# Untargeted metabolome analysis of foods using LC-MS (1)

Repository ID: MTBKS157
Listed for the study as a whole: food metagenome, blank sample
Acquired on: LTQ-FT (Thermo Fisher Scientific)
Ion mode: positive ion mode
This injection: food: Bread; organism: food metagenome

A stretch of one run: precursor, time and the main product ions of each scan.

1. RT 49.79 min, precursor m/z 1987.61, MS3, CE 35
|mass|relative abundance (%)|
|---|---|
|1799.1296|33.7|
|1853.9956|11.1|
|1855.9338|10.7|
|1860.9185|32.5|
|1892.6462|22.9|
|1902.1782|55.9|
|1912.9871|18.1|
|1918.7957|23.6|
|1921.3337|15.9|
|1933.7109|19.4|
|1945.4763|87.9|
|1950.6909|57.4|
|1962.1987|11.1|
|1963.4695|16.8|
|1969.1858|25.6|
|1974.4004|39.9|
|1976.7844|18.9|
|1987.6177|100.0|

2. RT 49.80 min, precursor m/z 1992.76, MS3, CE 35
|mass|relative abundance (%)|
|---|---|
|1635.7156|3.9|
|1799.8704|11.0|
|1872.1624|10.7|
|1902.9619|100.0|
|1906.2539|22.3|
|1919.0022|4.4|
|1922.4592|16.4|
|1932.9587|7.8|
|1941.9587|4.6|
|1946.9480|5.0|
|1955.2576|5.4|
|1960.1160|10.4|
|1962.4292|21.8|
|1971.3828|4.4|
|1973.7937|4.4|
|1974.5525|8.3|
|1977.1995|24.5|
|1983.4788|5.4|

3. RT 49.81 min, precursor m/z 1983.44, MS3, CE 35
|mass|relative abundance (%)|
|---|---|
|1791.2874|10.7|
|1812.3440|69.7|
|1855.1404|8.1|
|1860.9436|13.5|
|1875.9861|60.7|
|1901.8770|21.3|
|1907.7539|24.3|
|1923.9084|54.4|
|1939.4607|8.1|
|1941.5581|9.9|
|1952.0696|51.4|
|1956.8867|10.7|
|1959.6755|100.0|
|1967.3120|13.0|
|1970.0813|34.0|
|1973.2217|41.0|
|1974.3279|16.7|
|1977.3247|71.5|

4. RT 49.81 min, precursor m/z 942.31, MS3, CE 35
|mass|relative abundance (%)|
|---|---|
|349.5134|19.8|
|707.7061|23.8|
|764.7138|22.5|
|855.4891|31.2|
|864.4372|26.2|
|866.3858|18.4|
|879.0584|35.0|
|881.2814|37.7|
|889.8063|62.7|
|894.0986|60.4|
|899.0620|25.3|
|899.9890|65.5|
|908.7427|35.6|
|910.1821|100.0|
|925.9579|29.7|
|927.0309|20.9|
|930.5091|28.7|
|931.5103|29.1|

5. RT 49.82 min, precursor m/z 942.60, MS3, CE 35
|mass|relative abundance (%)|
|---|---|
|406.1533|18.7|
|729.2106|26.0|
|803.8754|32.9|
|813.4321|22.8|
|818.0340|54.8|
|835.5889|31.7|
|848.3463|100.0|
|855.2499|54.8|
|892.5924|23.9|
|896.7807|42.2|
|909.9799|20.2|
|911.6115|25.0|
|917.2273|17.5|
|918.4976|28.6|
|925.2999|24.5|
|926.4604|45.2|
|927.1937|84.7|
|931.4788|21.4|

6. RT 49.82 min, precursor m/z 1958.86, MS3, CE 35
|mass|relative abundance (%)|
|---|---|
|1776.9937|4.9|
|1788.4751|10.5|
|1801.5071|4.5|
|1863.2068|33.3|
|1882.0081|6.3|
|1890.1626|6.3|
|1903.8599|100.0|
|1907.9622|10.8|
|1912.4392|35.9|
|1925.7014|26.1|
|1927.4507|6.2|
|1929.3933|6.4|
|1936.9680|5.2|
|1945.1921|25.3|
|1947.7078|28.7|
|1953.1487|12.1|
|1955.7239|5.7|
|1956.3882|99.5|

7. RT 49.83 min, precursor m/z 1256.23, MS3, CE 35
|mass|relative abundance (%)|
|---|---|
|1103.2262|45.5|
|1114.4789|58.0|
|1120.4780|25.8|
|1130.7728|59.5|
|1137.4752|44.8|
|1162.8035|51.0|
|1177.7794|65.0|
|1184.8745|42.9|
|1198.8588|35.7|
|1201.6282|25.8|
|1213.2371|25.2|
|1216.7368|28.4|
|1218.0599|73.6|
|1223.5045|58.5|
|1232.8447|25.8|
|1236.3037|25.0|
|1241.2227|100.0|
|1242.0554|28.5|

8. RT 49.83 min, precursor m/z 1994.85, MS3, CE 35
|mass|relative abundance (%)|
|---|---|
|1866.2639|3.6|
|1889.3401|4.5|
|1900.8230|56.4|
|1906.5410|19.3|
|1910.2415|10.4|
|1941.1267|6.9|
|1942.8884|36.7|
|1946.5564|52.4|
|1947.7451|100.0|
|1955.2964|5.3|
|1959.6858|8.3|
|1962.9521|5.6|
|1965.2107|3.5|
|1972.3308|3.2|
|1978.6233|14.5|
|1985.4565|20.2|
|1987.0916|20.1|
|1989.2253|31.4|

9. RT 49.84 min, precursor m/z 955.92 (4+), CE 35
|mass|relative abundance (%)|
|---|---|
|922.0191|29.3|
|923.1083|34.6|
|927.5969|42.0|
|939.9732|100.0|
|942.4888|92.3|
|944.0689|25.8|
|1126.7460|26.1|
|1182.2329|29.6|
|1187.1327|38.6|
|1192.8926|71.7|
|1224.7272|44.7|
|1229.1687|28.0|
|1230.2131|26.9|
|1234.6464|34.5|
|1236.2533|43.7|
|1241.1300|41.0|
|1922.2916|72.2|
|1973.7894|48.9|

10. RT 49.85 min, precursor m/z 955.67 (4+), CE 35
|mass|relative abundance (%)|
|---|---|
|921.8882|47.3|
|923.0595|34.4|
|927.4455|38.6|
|937.4083|35.4|
|939.8832|100.0|
|942.2490|90.0|
|1145.7539|35.4|
|1186.8885|47.3|
|1192.9690|59.3|
|1218.8367|35.8|
|1224.7229|58.5|
|1234.9036|58.7|
|1236.0331|46.6|
|1240.8501|51.7|
|1964.1002|45.7|
|1986.5052|87.3|
|1988.5927|71.8|
|1996.7177|98.7|

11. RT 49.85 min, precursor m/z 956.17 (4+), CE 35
|mass|relative abundance (%)|
|---|---|
|918.2540|28.9|
|923.1895|41.8|
|928.1253|37.3|
|932.7994|26.1|
|937.0318|29.2|
|940.0032|75.8|
|942.4658|100.0|
|1127.1396|36.8|
|1186.8882|42.0|
|1192.4570|25.8|
|1193.1919|72.7|
|1225.0310|43.5|
|1228.8802|24.8|
|1234.7347|32.2|
|1235.5739|34.5|
|1236.3774|40.3|
|1241.1545|56.8|
|1985.6793|27.7|

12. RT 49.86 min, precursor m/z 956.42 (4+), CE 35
|mass|relative abundance (%)|
|---|---|
|913.3394|27.3|
|922.9147|57.2|
|927.9805|40.1|
|937.3503|38.3|
|939.8216|41.1|
|940.4944|27.9|
|941.5620|28.8|
|942.6575|100.0|
|1127.1108|30.0|
|1186.9583|28.0|
|1192.9858|68.0|
|1224.7085|26.3|
|1235.3301|48.7|
|1236.6133|37.0|
|1241.1787|55.1|
|1931.6218|32.0|
|1982.8402|36.4|
|1988.9240|26.8|

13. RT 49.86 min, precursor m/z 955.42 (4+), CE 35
|mass|relative abundance (%)|
|---|---|
|913.0580|32.2|
|921.7900|32.9|
|922.7670|33.4|
|927.4736|41.7|
|939.2956|31.9|
|940.0100|47.5|
|942.1814|94.8|
|1126.6299|33.1|
|1180.6514|39.2|
|1186.7168|38.4|
|1192.7000|100.0|
|1224.7698|47.1|
|1229.7604|38.5|
|1234.7212|48.4|
|1236.0107|55.1|
|1240.6917|51.6|
|1931.2750|41.7|
|1999.0837|43.8|

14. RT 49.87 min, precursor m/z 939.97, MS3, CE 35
|mass|relative abundance (%)|
|---|---|
|286.4339|9.4|
|516.2217|15.4|
|528.0134|15.6|
|860.3799|7.0|
|864.5798|39.1|
|878.0240|83.4|
|898.3766|64.7|
|903.0267|70.0|
|910.1498|36.6|
|915.6151|18.5|
|917.5479|65.3|
|918.7108|61.0|
|920.2835|38.4|
|921.4118|96.6|
|926.6456|63.4|
|930.4734|100.0|

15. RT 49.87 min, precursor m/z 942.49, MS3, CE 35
|mass|relative abundance (%)|
|---|---|
|804.5016|6.8|
|854.3984|26.9|
|857.1620|27.2|
|883.8080|14.3|
|892.0939|7.9|
|896.7040|42.3|
|898.4150|18.8|
|905.4500|9.3|
|906.3225|28.0|
|907.0491|35.3|
|909.5348|7.2|
|910.8393|100.0|
|913.1729|27.7|
|917.0257|86.1|
|922.1371|19.7|
|928.5477|15.1|

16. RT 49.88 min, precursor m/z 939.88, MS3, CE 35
|mass|relative abundance (%)|
|---|---|
|292.8743|19.8|
|375.3791|14.1|
|868.7601|27.3|
|898.8853|100.0|
|902.7977|48.0|
|908.1402|98.8|
|920.8106|51.2|
|921.6917|26.4|

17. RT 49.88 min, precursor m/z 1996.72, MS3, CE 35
|mass|relative abundance (%)|
|---|---|
|1825.3118|16.0|
|1943.4260|4.6|
|1952.0520|57.2|
|1953.8315|21.8|
|1957.3328|6.4|
|1959.1736|28.2|
|1961.2593|100.0|
|1962.4626|4.1|
|1967.9646|2.6|
|1970.5566|8.7|
|1974.8538|31.2|
|1978.7275|3.3|
|1982.7529|5.9|
|1985.1848|6.1|
|1986.7417|17.3|
|1988.3167|9.0|
|1991.5007|69.5|
|1994.8718|8.0|

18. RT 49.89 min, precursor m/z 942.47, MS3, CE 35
|mass|relative abundance (%)|
|---|---|
|321.1820|11.7|
|452.7116|14.2|
|841.2943|56.4|
|845.3552|61.0|
|862.5461|21.1|
|873.8632|64.7|
|884.7621|48.7|
|899.4724|41.8|
|905.1818|17.0|
|905.9999|98.8|
|906.6848|53.5|
|907.3937|25.9|
|909.8868|88.6|
|912.5449|100.0|
|920.0479|48.2|
|924.1132|49.3|
|927.7703|11.7|
|930.8508|19.9|

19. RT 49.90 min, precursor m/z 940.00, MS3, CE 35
|mass|relative abundance (%)|
|---|---|
|623.2418|6.9|
|684.7234|37.8|
|885.1286|39.1|
|886.9066|59.2|
|898.5317|16.0|
|899.1763|4.6|
|914.2375|100.0|
|916.7514|75.7|
|919.0092|6.9|
|921.2936|66.4|
|924.5671|79.8|
|928.5413|27.7|

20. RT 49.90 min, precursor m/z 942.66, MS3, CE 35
|mass|relative abundance (%)|
|---|---|
|483.8776|34.9|
|814.1483|31.5|
|838.2977|57.9|
|871.9328|18.2|
|876.2744|40.3|
|879.1896|16.9|
|893.7582|57.4|
|903.2958|33.6|
|907.3127|53.3|
|912.7703|100.0|
|915.1996|40.6|
|916.8681|81.5|
|917.8259|93.7|
|918.9330|50.1|
|924.7260|70.3|
|925.9918|35.4|
|926.9531|31.1|
|930.8554|31.4|

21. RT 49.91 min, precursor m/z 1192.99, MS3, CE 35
|mass|relative abundance (%)|
|---|---|
|443.3300|22.0|
|717.3287|12.5|
|728.1011|12.9|
|953.2495|11.7|
|1023.9019|24.0|
|1087.2406|26.1|
|1088.1638|46.9|
|1106.2097|23.6|
|1112.7964|19.1|
|1135.8179|20.3|
|1137.7816|13.0|
|1143.9177|53.0|
|1150.3342|55.1|
|1154.2256|32.5|
|1166.8734|20.0|
|1173.3933|15.2|
|1174.5588|13.3|
|1177.4491|100.0|

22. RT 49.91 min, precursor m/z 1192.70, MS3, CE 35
|mass|relative abundance (%)|
|---|---|
|624.4628|37.5|
|701.6082|23.3|
|789.6119|37.7|
|874.3043|14.6|
|1031.2533|27.2|
|1098.9205|61.5|
|1111.7535|17.4|
|1121.1619|33.2|
|1125.4023|47.7|
|1136.1423|53.4|
|1138.4924|89.2|
|1146.4598|81.1|
|1147.8365|34.0|
|1154.6650|90.6|
|1175.0164|60.5|
|1177.6602|100.0|
|1180.2703|42.5|
|1182.5389|33.7|

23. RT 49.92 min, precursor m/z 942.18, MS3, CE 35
|mass|relative abundance (%)|
|---|---|
|309.2990|17.3|
|678.2030|11.3|
|848.0970|28.0|
|853.2123|8.7|
|861.8465|47.2|
|864.6523|12.6|
|884.9148|13.1|
|889.5307|56.9|
|891.8140|7.7|
|895.0880|9.7|
|896.8782|46.3|
|902.8794|64.6|
|912.1548|35.2|
|914.1100|57.0|
|916.7874|15.9|
|920.1061|100.0|

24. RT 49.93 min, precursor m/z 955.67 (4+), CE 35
|mass|relative abundance (%)|
|---|---|
|922.9373|27.8|
|926.3891|25.2|
|927.3741|24.0|
|937.2635|27.0|
|939.9308|54.9|
|942.3030|72.1|
|1180.7072|28.0|
|1186.6292|25.9|
|1192.9404|69.6|
|1224.8059|29.3|
|1234.6205|43.9|
|1235.9496|49.0|
|1240.6820|33.0|
|1901.8776|24.8|
|1917.9573|49.9|
|1919.4857|22.5|
|1923.1018|29.2|
|1982.5956|100.0|

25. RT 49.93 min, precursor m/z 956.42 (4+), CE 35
|mass|relative abundance (%)|
|---|---|
|913.5772|30.4|
|922.9120|27.5|
|926.2321|38.6|
|927.8945|51.2|
|937.8486|31.6|
|940.1204|55.5|
|942.5295|80.2|
|944.4962|41.2|
|1187.5939|31.7|
|1192.7733|53.3|
|1230.6107|27.6|
|1234.9315|44.3|
|1235.8142|30.0|
|1241.4658|38.9|
|1953.9835|39.2|
|1955.9314|100.0|
|1960.6129|62.4|
|1986.7589|39.9|

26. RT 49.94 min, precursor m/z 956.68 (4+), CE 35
|mass|relative abundance (%)|
|---|---|
|922.4194|22.5|
|923.4145|27.5|
|926.8662|44.0|
|927.8971|23.1|
|940.4002|40.5|
|942.7529|100.0|
|944.7274|30.0|
|1127.4365|24.2|
|1187.3616|27.9|
|1192.8132|29.8|
|1193.5323|30.5|
|1225.0143|28.5|
|1235.7075|29.3|
|1236.5216|38.6|
|1241.1339|47.6|
|1903.3943|24.7|
|1974.8352|27.1|
|1988.5901|42.0|

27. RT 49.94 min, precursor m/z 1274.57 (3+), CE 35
|mass|relative abundance (%)|
|---|---|
|1187.1947|19.2|
|1193.5476|22.5|
|1202.8738|19.9|
|1236.3070|24.5|
|1237.0930|19.3|
|1243.0784|22.6|
|1249.2532|21.7|
|1253.0541|30.2|
|1256.2968|100.0|
|1259.0073|42.6|
|1261.9661|50.9|
|1689.9839|24.1|
|1788.6193|42.8|
|1789.5520|21.2|
|1924.3190|30.2|
|1937.7063|23.1|
|1946.7336|20.2|
|1985.4520|30.7|

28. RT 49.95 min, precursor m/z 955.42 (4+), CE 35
|mass|relative abundance (%)|
|---|---|
|927.2772|41.4|
|939.7299|43.9|
|942.2989|100.0|
|1126.6415|33.4|
|1180.5820|33.9|
|1183.1421|30.0|
|1186.6753|43.7|
|1192.7142|99.6|
|1207.0698|30.0|
|1218.8550|41.2|
|1224.7020|54.7|
|1234.5623|35.2|
|1236.0883|39.2|
|1240.7042|69.9|
|1788.4977|35.2|
|1959.4637|54.0|
|1970.6083|45.1|
|1976.4464|62.7|

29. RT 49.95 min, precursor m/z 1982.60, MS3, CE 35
|mass|relative abundance (%)|
|---|---|
|1861.4385|36.7|
|1873.0571|9.8|
|1894.3958|84.8|
|1902.3704|8.1|
|1909.2385|68.2|
|1913.4304|50.9|
|1918.1106|6.7|
|1929.3113|12.8|
|1931.7781|15.7|
|1946.5449|7.9|
|1949.9612|22.1|
|1961.3635|38.9|
|1963.3115|100.0|
|1967.0481|12.7|
|1969.4326|6.2|
|1971.6189|14.7|
|1977.4050|13.5|
|1980.0754|10.9|

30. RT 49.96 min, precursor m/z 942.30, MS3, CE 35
|mass|relative abundance (%)|
|---|---|
|328.3803|7.9|
|591.5213|68.6|
|686.3796|14.3|
|737.4416|41.6|
|768.0700|8.6|
|771.2701|39.6|
|872.2563|61.5|
|877.4128|42.5|
|878.2264|24.0|
|883.4899|100.0|
|885.0340|53.9|
|886.8096|28.1|
|894.7122|42.8|
|910.6129|50.4|
|911.4868|56.9|
|923.3264|65.5|
|926.2178|16.5|
|931.0609|43.7|

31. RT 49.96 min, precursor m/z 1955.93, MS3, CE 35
|mass|relative abundance (%)|
|---|---|
|1847.4070|11.8|
|1851.3799|38.8|
|1857.9414|31.6|
|1870.0422|7.7|
|1890.0315|6.8|
|1927.9524|23.1|
|1929.8679|17.4|
|1933.5442|52.6|
|1934.7046|9.2|
|1938.8679|42.1|
|1940.2844|3.2|
|1941.1067|100.0|
|1943.4778|10.7|
|1945.3728|99.4|
|1946.2024|25.3|
|1947.0322|13.6|
|1951.2065|4.7|
|1951.8601|3.9|

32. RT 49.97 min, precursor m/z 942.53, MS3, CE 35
|mass|relative abundance (%)|
|---|---|
|444.2247|13.9|
|735.2023|25.6|
|736.5371|50.7|
|796.6221|85.4|
|841.8777|67.8|
|880.9196|91.4|
|885.0341|45.9|
|888.4283|12.7|
|889.0467|38.3|
|890.1790|75.7|
|894.1321|44.6|
|901.0176|100.0|
|906.2099|58.8|
|912.8843|76.0|
|918.2393|18.1|
|919.2705|92.8|
|920.2880|71.6|
|926.8723|50.3|

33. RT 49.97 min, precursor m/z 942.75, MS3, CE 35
|mass|relative abundance (%)|
|---|---|
|332.4113|11.1|
|422.3301|23.9|
|513.4178|17.9|
|548.7626|29.4|
|750.6632|14.8|
|877.8513|45.8|
|879.9108|57.1|
|885.6426|31.2|
|893.1505|17.9|
|897.0073|87.1|
|900.8318|86.4|
|909.3417|60.4|
|915.6353|28.3|
|916.4214|45.7|
|920.4492|63.7|
|922.5392|100.0|
|924.3600|19.7|
|925.7488|11.7|

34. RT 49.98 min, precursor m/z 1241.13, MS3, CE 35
|mass|relative abundance (%)|
|---|---|
|331.4479|23.4|
|808.8071|15.7|
|1072.4479|77.2|
|1133.3149|11.6|
|1150.2622|11.4|
|1160.0758|24.0|
|1171.5806|75.2|
|1174.5828|100.0|
|1209.0670|8.5|
|1223.3361|48.0|
|1225.6277|50.0|

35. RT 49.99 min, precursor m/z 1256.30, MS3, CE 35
|mass|relative abundance (%)|
|---|---|
|1044.5410|32.7|
|1068.1152|17.5|
|1070.8345|23.4|
|1126.5898|32.3|
|1150.5928|15.6|
|1152.2532|31.6|
|1165.7828|14.5|
|1181.6742|24.5|
|1184.5272|100.0|
|1185.3483|69.7|
|1189.9858|17.5|
|1198.7734|30.9|
|1202.8448|19.5|
|1207.9985|30.6|
|1210.0908|14.5|
|1229.5146|17.6|
|1230.5487|28.2|
|1240.9114|21.0|

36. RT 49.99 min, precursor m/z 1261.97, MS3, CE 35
|mass|relative abundance (%)|
|---|---|
|1072.2734|42.3|
|1134.3132|19.0|
|1140.9504|46.0|
|1141.8081|19.9|
|1180.5598|40.1|
|1190.5725|21.0|
|1192.2559|34.6|
|1193.2520|47.6|
|1198.0857|37.5|
|1201.5858|48.5|
|1203.0713|31.1|
|1203.8076|25.5|
|1206.5566|34.5|
|1207.4828|22.5|
|1219.2234|50.2|
|1223.0533|15.6|
|1228.5049|44.8|
|1247.0945|100.0|

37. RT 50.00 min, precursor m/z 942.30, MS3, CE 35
|mass|relative abundance (%)|
|---|---|
|682.1956|90.7|
|826.5347|100.0|

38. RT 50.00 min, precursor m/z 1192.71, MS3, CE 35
|mass|relative abundance (%)|
|---|---|
|933.2249|76.3|
|993.2899|42.3|
|1048.7058|77.3|
|1128.3528|61.9|
|1135.6963|100.0|

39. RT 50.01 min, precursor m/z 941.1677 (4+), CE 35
|mass|relative abundance (%)|
|---|---|
|899.0837|27.9|
|909.0412|33.9|
|925.5664|45.8|
|927.8752|27.3|
|928.5333|50.4|
|930.1289|32.0|
|1157.3816|26.8|
|1163.2739|32.1|
|1180.9380|40.4|
|1187.1003|42.7|
|1193.1030|100.0|
|1206.2271|29.1|
|1215.8848|47.2|
|1217.1598|38.3|
|1221.8735|52.5|
|1914.4210|39.5|
|1916.8645|31.0|
|1950.0184|40.7|

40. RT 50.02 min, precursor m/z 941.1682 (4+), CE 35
|mass|relative abundance (%)|
|---|---|
|904.0366|27.3|
|907.9502|26.6|
|908.9038|44.3|
|912.2088|27.3|
|913.3036|36.8|
|925.6959|63.8|
|928.2108|100.0|
|1107.8584|31.6|
|1180.8264|38.0|
|1187.1482|69.2|
|1192.7156|58.0|
|1193.3749|67.2|
|1205.5664|41.8|
|1215.9995|44.8|
|1216.8352|27.6|
|1221.9326|42.7|
|1944.1456|65.8|
|1956.5736|36.1|

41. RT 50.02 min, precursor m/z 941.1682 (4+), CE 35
|mass|relative abundance (%)|
|---|---|
|904.7011|17.6|
|908.5307|23.9|
|925.5460|27.0|
|926.1807|16.8|
|927.7785|50.1|
|1155.0337|20.1|
|1180.8966|28.2|
|1187.0596|40.8|
|1192.8206|47.4|
|1205.6897|18.2|
|1212.2175|20.2|
|1221.8201|26.1|
|1890.1057|100.0|
|1950.5800|22.9|
|1968.4237|53.0|
|1971.4596|69.0|
|1989.9016|27.5|
|1993.9962|17.3|

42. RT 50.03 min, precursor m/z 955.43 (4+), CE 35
|mass|relative abundance (%)|
|---|---|
|901.6522|29.1|
|902.9795|14.3|
|913.0505|21.4|
|926.3361|15.8|
|939.9506|19.4|
|944.3547|14.7|
|1845.6600|18.1|
|1902.5406|21.4|
|1931.1017|67.2|
|1937.4606|25.5|
|1946.3756|15.9|
|1949.1517|24.0|
|1952.3483|17.9|
|1961.3351|55.6|
|1975.7247|14.3|
|1978.3690|24.7|
|1989.1125|88.2|
|1993.7341|100.0|

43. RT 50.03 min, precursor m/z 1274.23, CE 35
|mass|relative abundance (%)|
|---|---|
|1177.6866|14.9|
|1186.8210|17.0|
|1193.1550|19.8|
|1196.3533|14.9|
|1224.6702|17.6|
|1230.5217|37.3|
|1235.3354|19.8|
|1236.0630|25.5|
|1237.2141|19.8|
|1243.0540|24.1|
|1247.3462|19.9|
|1248.8298|32.8|
|1252.8281|55.4|
|1253.6156|16.4|
|1255.9366|100.0|
|1256.6216|20.6|
|1258.8141|45.1|
|1262.1377|37.2|

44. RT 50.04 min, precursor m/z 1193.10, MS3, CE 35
|mass|relative abundance (%)|
|---|---|
|948.2113|36.8|
|1070.6648|76.8|
|1079.2949|69.1|
|1083.0836|67.6|
|1090.5464|42.7|
|1092.1636|59.6|
|1097.1140|100.0|
|1108.6357|83.7|
|1111.1617|97.1|
|1126.3938|53.1|
|1133.7731|41.6|
|1135.4939|42.8|
|1137.9147|94.6|
|1143.4696|59.0|
|1153.8042|67.4|
|1169.2831|50.0|
|1171.4945|69.9|
|1175.6672|73.1|

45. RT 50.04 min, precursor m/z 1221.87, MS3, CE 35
|mass|relative abundance (%)|
|---|---|
|1073.5735|77.2|
|1079.5374|100.0|
|1132.9480|47.4|
|1138.3519|10.5|
|1139.2289|24.1|
|1144.2756|47.5|
|1148.9277|60.6|
|1173.4204|56.9|

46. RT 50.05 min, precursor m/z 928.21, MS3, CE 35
|mass|relative abundance (%)|
|---|---|
|545.7986|24.5|
|682.9481|10.6|
|814.8763|30.3|
|831.2319|37.4|
|865.2535|14.4|
|867.0226|49.1|
|876.3660|40.0|
|885.8981|58.1|
|891.6461|62.9|
|893.2195|39.8|
|899.3405|21.0|
|909.4313|16.7|
|910.4226|19.6|
|912.5427|76.7|
|917.0834|100.0|

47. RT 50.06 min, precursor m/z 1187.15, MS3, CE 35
|mass|relative abundance (%)|
|---|---|
|570.7175|26.8|
|695.4455|17.2|
|779.9392|16.6|
|973.3691|49.6|
|978.8192|91.2|
|1058.6829|12.8|
|1081.2416|39.2|
|1085.7756|47.3|
|1090.2379|59.1|
|1126.9758|47.1|
|1131.6832|33.1|
|1139.7793|13.7|
|1143.5450|40.5|
|1149.0193|62.5|
|1153.8967|100.0|
|1168.9779|31.3|
|1169.6578|37.2|
|1171.9414|26.0|

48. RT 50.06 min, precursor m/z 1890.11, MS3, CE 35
|mass|relative abundance (%)|
|---|---|
|1099.1534|6.3|
|1625.1573|11.6|
|1749.7812|6.9|
|1750.5865|5.4|
|1770.5565|12.3|
|1788.4156|10.6|
|1789.4392|78.4|
|1803.4282|21.0|
|1825.1447|7.1|
|1835.6188|13.0|
|1836.9584|8.3|
|1844.7279|15.7|
|1855.5482|66.6|
|1857.0767|17.1|
|1868.6284|11.2|
|1872.0350|100.0|
|1873.1841|14.4|
|1880.0538|5.7|

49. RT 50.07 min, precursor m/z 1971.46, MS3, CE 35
|mass|relative abundance (%)|
|---|---|
|559.7478|5.2|
|1743.4319|6.0|
|1785.0396|24.5|
|1808.9426|20.7|
|1823.8977|4.8|
|1910.5884|16.1|
|1915.1760|5.0|
|1923.8596|6.4|
|1930.2388|45.4|
|1933.9407|4.7|
|1936.8320|5.5|
|1941.8362|7.7|
|1946.2456|100.0|
|1947.0574|6.9|
|1949.7832|13.6|
|1950.5769|7.4|
|1959.8726|5.5|
|1964.0398|11.3|

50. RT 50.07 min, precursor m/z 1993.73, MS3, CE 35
|mass|relative abundance (%)|
|---|---|
|1814.0122|42.9|
|1864.7722|17.8|
|1930.7151|63.9|
|1932.3025|20.0|
|1939.1436|28.1|
|1945.0398|21.4|
|1954.0720|46.0|
|1956.8767|26.2|
|1958.1167|66.3|
|1958.8879|7.6|
|1964.3152|45.1|
|1967.3572|58.2|
|1968.3877|100.0|
|1974.1570|72.8|
|1976.1599|7.9|
|1978.1062|39.9|
|1987.3459|12.9|
|1991.9280|12.0|

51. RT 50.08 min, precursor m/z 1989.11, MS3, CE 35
|mass|relative abundance (%)|
|---|---|
|1755.3242|15.4|
|1830.0090|16.6|
|1860.1907|19.4|
|1862.4783|21.7|
|1870.2708|15.6|
|1880.2097|17.2|
|1896.0095|28.1|
|1903.2566|26.0|
|1916.7859|17.1|
|1917.5413|28.2|
|1926.2898|43.9|
|1932.2981|84.3|
|1954.1794|100.0|
|1959.9744|25.6|
|1963.1409|39.0|
|1972.6287|46.5|
|1981.8784|14.0|
|1984.3044|62.1|

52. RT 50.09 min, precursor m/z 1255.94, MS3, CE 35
|mass|relative abundance (%)|
|---|---|
|772.1473|18.7|
|1119.1377|13.4|
|1120.4353|100.0|
|1147.7443|26.2|
|1174.9052|41.7|
|1207.4800|70.8|
|1215.7329|33.1|

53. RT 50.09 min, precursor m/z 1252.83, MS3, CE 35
|mass|relative abundance (%)|
|---|---|
|412.0350|11.8|
|504.3603|18.8|
|591.1914|11.8|
|1055.9862|100.0|
|1203.6487|57.8|
|1235.1641|77.4|

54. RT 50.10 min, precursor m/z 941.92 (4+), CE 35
|mass|relative abundance (%)|
|---|---|
|908.8986|39.6|
|912.3484|27.0|
|913.4446|33.2|
|925.8683|71.8|
|928.2299|100.0|
|929.7755|35.9|
|1107.8933|31.0|
|1181.1814|40.8|
|1187.3490|37.7|
|1193.0636|96.2|
|1205.9878|31.3|
|1216.0740|61.5|
|1217.2681|57.3|
|1221.9539|40.7|
|1925.5643|83.2|
|1977.4305|35.1|
|1978.7521|27.5|
|1983.8807|42.8|

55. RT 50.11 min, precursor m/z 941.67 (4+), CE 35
|mass|relative abundance (%)|
|---|---|
|908.9610|33.7|
|925.3253|28.6|
|928.2348|92.6|
|1157.5327|32.7|
|1159.9712|27.7|
|1180.9432|45.0|
|1186.9521|47.9|
|1192.9661|100.0|
|1206.0178|32.3|
|1215.9797|53.7|
|1217.1013|33.6|
|1221.8634|30.6|
|1951.5101|30.0|
|1955.8790|31.6|
|1965.9948|27.9|
|1975.5367|38.8|
|1990.2826|45.4|
|1994.9296|28.6|

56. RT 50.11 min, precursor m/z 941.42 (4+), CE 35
|mass|relative abundance (%)|
|---|---|
|923.4659|12.2|
|925.3417|21.7|
|927.9196|33.6|
|929.9865|21.5|
|1181.0421|12.8|
|1184.0472|12.2|
|1186.5660|18.3|
|1192.8970|58.9|
|1205.9995|18.1|
|1216.1222|15.7|
|1221.7075|25.0|
|1912.0670|13.7|
|1962.0603|25.0|
|1968.4918|31.8|
|1973.2249|100.0|
|1984.2689|13.8|
|1985.8895|18.5|
|1997.6337|25.4|

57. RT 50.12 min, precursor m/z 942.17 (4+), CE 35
|mass|relative abundance (%)|
|---|---|
|907.9607|38.7|
|908.9388|44.1|
|913.4820|36.6|
|925.9966|84.8|
|927.9504|79.3|
|1108.0372|51.8|
|1181.2131|49.1|
|1187.1855|47.3|
|1193.0344|90.6|
|1194.0435|60.6|
|1205.6492|42.4|
|1206.3193|48.6|
|1211.3247|41.9|
|1216.0149|57.4|
|1217.0587|56.2|
|1222.2593|43.6|
|1949.2922|71.0|
|1988.4504|100.0|

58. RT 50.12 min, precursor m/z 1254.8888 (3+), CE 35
|mass|relative abundance (%)|
|---|---|
|1183.5048|11.4|
|1192.0903|8.2|
|1210.8405|10.7|
|1225.2190|9.6|
|1236.6234|10.5|
|1239.8904|8.5|
|1242.5938|16.1|
|1902.6217|51.7|
|1935.3650|9.8|
|1958.8302|33.6|
|1961.4269|26.9|
|1974.7507|7.6|
|1983.1798|100.0|
|1986.7996|12.5|
|1992.9832|9.3|
|1994.0055|48.2|
|1995.7714|33.5|
|1998.3661|17.3|

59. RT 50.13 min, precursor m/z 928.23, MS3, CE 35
|mass|relative abundance (%)|
|---|---|
|300.3409|25.6|
|406.0237|19.9|
|646.4748|11.6|
|685.2296|7.8|
|718.1671|13.4|
|763.4348|55.2|
|768.5239|10.1|
|783.2585|8.3|
|822.1920|20.9|
|829.6701|19.8|
|862.4148|26.0|
|874.3865|49.9|
|881.7751|27.2|
|888.3658|55.6|
|899.7833|51.1|
|910.7567|8.6|
|911.9437|100.0|
|914.7211|54.5|

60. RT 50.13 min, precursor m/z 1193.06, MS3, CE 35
|mass|relative abundance (%)|
|---|---|
|667.3864|14.3|
|679.4078|35.6|
|1000.3699|24.5|
|1064.7014|35.9|
|1100.2103|45.8|
|1135.2588|59.7|
|1136.1581|28.6|
|1139.7085|40.0|
|1142.4506|41.3|
|1144.6157|22.0|
|1150.5347|12.2|
|1154.3867|10.0|
|1160.0999|39.7|
|1171.8599|76.6|
|1174.5101|72.0|
|1175.6355|22.8|
|1177.6724|35.5|
|1180.8838|100.0|

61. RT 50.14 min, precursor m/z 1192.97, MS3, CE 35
|mass|relative abundance (%)|
|---|---|
|422.0453|7.9|
|623.7881|9.3|
|1055.5513|10.9|
|1056.2944|33.3|
|1087.4764|27.5|
|1104.4202|41.2|
|1105.9797|52.5|
|1106.8198|48.6|
|1126.4507|27.3|
|1135.7397|48.0|
|1144.6510|46.8|
|1149.6512|4.6|
|1159.4839|7.5|
|1163.8044|9.1|
|1166.7141|61.2|
|1172.6862|30.3|
|1177.9207|100.0|

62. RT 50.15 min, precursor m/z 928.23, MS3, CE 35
|mass|relative abundance (%)|
|---|---|
|336.9507|15.5|
|757.1786|42.3|
|816.8411|10.0|
|818.5117|34.0|
|855.0005|75.9|
|859.5825|56.5|
|871.3732|26.6|
|888.0884|56.9|
|903.8321|100.0|
|912.7697|50.0|
|916.0910|43.0|

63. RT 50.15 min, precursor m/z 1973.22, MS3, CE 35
|mass|relative abundance (%)|
|---|---|
|1780.2964|8.3|
|1888.0920|12.8|
|1904.2778|95.1|
|1906.1602|5.6|
|1913.6897|10.9|
|1916.4836|24.8|
|1917.3904|14.9|
|1919.2493|6.0|
|1925.9001|13.3|
|1938.3948|58.3|
|1940.3660|14.5|
|1942.8906|10.7|
|1943.9397|6.1|
|1944.7168|16.4|
|1948.8342|100.0|
|1955.1094|32.8|
|1957.7908|7.7|
|1959.3645|5.5|

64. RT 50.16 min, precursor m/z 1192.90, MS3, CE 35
|mass|relative abundance (%)|
|---|---|
|476.5873|90.9|
|689.7885|46.2|
|735.4030|18.3|
|811.9590|18.2|
|997.8403|100.0|
|1104.4407|61.4|

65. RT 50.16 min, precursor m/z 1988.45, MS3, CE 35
|mass|relative abundance (%)|
|---|---|
|1879.6323|8.0|
|1890.6794|12.5|
|1905.7104|15.1|
|1910.1064|29.5|
|1913.6736|9.4|
|1928.1560|8.8|
|1928.7698|45.5|
|1938.2847|100.0|
|1946.3059|95.7|
|1954.8289|20.8|
|1956.2036|43.1|
|1957.7605|9.3|
|1962.5669|8.7|
|1967.6006|9.2|
|1975.5906|19.8|
|1981.5625|96.7|
|1982.2354|20.6|
|1984.5906|27.0|

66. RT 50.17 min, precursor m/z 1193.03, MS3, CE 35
|mass|relative abundance (%)|
|---|---|
|409.2248|6.1|
|471.7802|7.9|
|510.4328|4.6|
|579.4250|16.8|
|1074.3334|58.2|
|1078.9155|25.7|
|1107.4972|42.0|
|1110.1050|100.0|
|1119.4885|36.1|
|1123.4539|31.4|
|1129.6157|27.2|
|1136.0492|64.8|
|1141.2781|5.7|
|1149.4622|44.5|
|1159.7878|7.3|
|1169.2994|13.4|
|1172.2178|55.1|
|1178.6389|50.2|

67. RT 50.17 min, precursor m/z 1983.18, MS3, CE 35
|mass|relative abundance (%)|
|---|---|
|1866.6125|12.7|
|1903.0483|19.5|
|1907.3196|16.7|
|1913.1067|12.2|
|1921.1958|27.3|
|1922.1028|19.3|
|1925.0107|31.8|
|1928.6719|69.3|
|1931.2217|82.4|
|1936.0708|26.6|
|1944.0059|12.9|
|1945.5764|22.6|
|1964.1138|18.9|
|1968.6909|41.4|
|1974.2451|100.0|
|1978.3406|10.8|
|1979.4138|12.2|
|1980.9583|19.1|

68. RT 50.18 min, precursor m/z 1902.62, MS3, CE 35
|mass|relative abundance (%)|
|---|---|
|894.2795|13.6|
|1727.0967|6.9|
|1734.9141|13.7|
|1750.8204|6.7|
|1792.0070|8.2|
|1803.4406|24.9|
|1805.1384|10.0|
|1815.5924|6.9|
|1830.2163|14.2|
|1833.5072|9.2|
|1841.3865|72.9|
|1846.0161|16.9|
|1856.8629|100.0|
|1859.7683|5.9|
|1869.1334|5.4|
|1890.9998|38.4|
|1892.6488|5.7|
|1899.6954|5.4|

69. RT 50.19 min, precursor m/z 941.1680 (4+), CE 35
|mass|relative abundance (%)|
|---|---|
|908.8132|13.0|
|925.7171|23.2|
|927.9562|12.7|
|928.5659|11.8|
|930.6518|13.4|
|1159.7352|13.0|
|1186.9971|11.8|
|1192.7881|39.9|
|1200.1229|12.3|
|1215.7714|15.6|
|1216.8613|15.8|
|1222.2524|12.7|
|1933.0740|16.9|
|1953.3680|68.0|
|1972.7548|100.0|
|1976.6799|39.3|
|1979.7738|28.2|
|1988.6930|13.2|

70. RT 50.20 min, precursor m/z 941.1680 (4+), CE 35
|mass|relative abundance (%)|
|---|---|
|928.1478|28.5|
|1126.8008|12.8|
|1173.5770|13.4|
|1181.0083|20.3|
|1187.4131|18.4|
|1192.8313|20.0|
|1193.7206|27.4|
|1211.7766|13.6|
|1900.2201|19.5|
|1925.8743|16.4|
|1946.3665|11.7|
|1953.5057|17.2|
|1977.8363|22.6|
|1980.4182|24.1|
|1984.3279|100.0|
|1990.3580|34.1|
|1995.8689|18.3|
|1999.0330|22.6|

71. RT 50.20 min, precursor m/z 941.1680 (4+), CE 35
|mass|relative abundance (%)|
|---|---|
|925.6655|45.4|
|928.0954|69.2|
|930.0740|27.7|
|1107.6260|20.9|
|1154.8740|23.8|
|1174.4772|24.5|
|1180.6588|20.1|
|1186.6537|22.8|
|1192.9308|90.5|
|1199.6890|20.0|
|1215.8187|29.1|
|1217.0964|33.6|
|1221.7311|31.1|
|1931.9934|100.0|
|1938.7766|23.3|
|1957.1888|24.0|
|1987.2050|20.6|
|1997.2351|40.0|

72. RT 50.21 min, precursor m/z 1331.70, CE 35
|mass|relative abundance (%)|
|---|---|
|752.4915|28.4|
|895.3724|16.5|
|1143.5068|74.8|
|1185.7185|14.2|
|1307.5823|100.0|
|1313.2800|32.3|

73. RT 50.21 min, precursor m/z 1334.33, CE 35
|mass|relative abundance (%)|
|---|---|
|377.8170|13.9|
|782.3763|42.4|
|1094.7297|27.1|
|1206.2770|34.0|
|1297.6918|100.0|

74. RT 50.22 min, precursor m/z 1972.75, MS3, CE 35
|mass|relative abundance (%)|
|---|---|
|1763.7261|4.3|
|1807.6912|18.3|
|1819.0730|6.7|
|1831.3538|9.6|
|1838.3916|3.7|
|1888.6052|3.6|
|1898.8269|7.8|
|1908.6780|15.6|
|1912.4939|28.8|
|1930.8853|6.4|
|1942.1914|100.0|
|1948.8184|9.9|
|1952.2351|20.0|
|1953.9045|22.1|
|1956.7676|7.3|
|1959.9021|6.1|
|1961.0151|22.7|
|1963.3801|31.2|
